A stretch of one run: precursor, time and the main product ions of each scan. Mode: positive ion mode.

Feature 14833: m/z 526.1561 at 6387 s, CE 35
451.862:999
511.779:460
497.733:313
435.849:230
489.775:184
446.721:174
500.926:138
521.689:110
454.116:101
460.207:101

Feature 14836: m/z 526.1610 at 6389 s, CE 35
451.884:999
452.862:321
510.653:135
483.108:115
507.867:115
508.776:114
462.993:104
467.860:104
517.431:94
519.003:83

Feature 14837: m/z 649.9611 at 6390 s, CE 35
650.098:999

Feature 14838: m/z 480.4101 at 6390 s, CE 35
389.866:999
434.884:874
318.860:615
435.875:471
390.851:431
436.976:386
407.295:125
392.747:112
406.302:92
387.997:69
452.902:66
346.022:52

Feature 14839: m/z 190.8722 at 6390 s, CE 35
148.873:999
147.023:655
166.893:311

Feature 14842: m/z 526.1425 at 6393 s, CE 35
451.830:999
469.676:388
497.701:151
463.409:118
184.152:98

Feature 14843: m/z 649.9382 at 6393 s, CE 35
624.630:999

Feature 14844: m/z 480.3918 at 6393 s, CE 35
390.780:999
435.886:758
407.876:268
461.913:257
318.959:256
390.022:233
360.845:175
451.682:163
434.851:152
436.947:151

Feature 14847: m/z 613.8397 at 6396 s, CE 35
523.805:999
577.284:471
214.028:334
585.388:318
595.565:200

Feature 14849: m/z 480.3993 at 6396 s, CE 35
389.829:999
318.937:674
435.970:552
434.935:337
436.675:252
470.169:242
390.864:196
462.728:105
407.423:95
466.359:69
442.724:63
409.113:58
429.815:53
465.455:53
333.886:48

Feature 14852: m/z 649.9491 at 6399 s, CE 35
632.673:999
586.331:921

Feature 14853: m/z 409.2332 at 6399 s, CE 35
318.928:999
350.887:69
319.951:66
405.207:52
365.254:36

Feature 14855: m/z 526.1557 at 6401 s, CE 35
498.021:999
436.952:840

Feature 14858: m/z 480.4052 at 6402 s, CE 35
434.918:999
389.912:922
319.134:616
455.871:360
408.017:309
404.068:283

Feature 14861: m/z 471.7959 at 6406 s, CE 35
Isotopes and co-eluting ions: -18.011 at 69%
465.315:999
457.484:935
453.858:931
456.231:569
436.219:536
449.701:466
464.465:345
448.783:328
447.437:313
429.114:293
414.105:224
452.791:224
442.749:207
460.987:207
468.907:207
446.465:189
386.053:171
424.222:171
444.255:155
443.379:155

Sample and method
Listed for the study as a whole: Petroselinum crispum, blank sample
Acquired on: LTQ-FT (Thermo Fisher Scientific)
Sample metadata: organism: Petroselinum crispum; tissue: root; treatment: cultivation shelf grown, 34S labeled; cultivar: Paramount
Project: LC-MS analysis of parsley
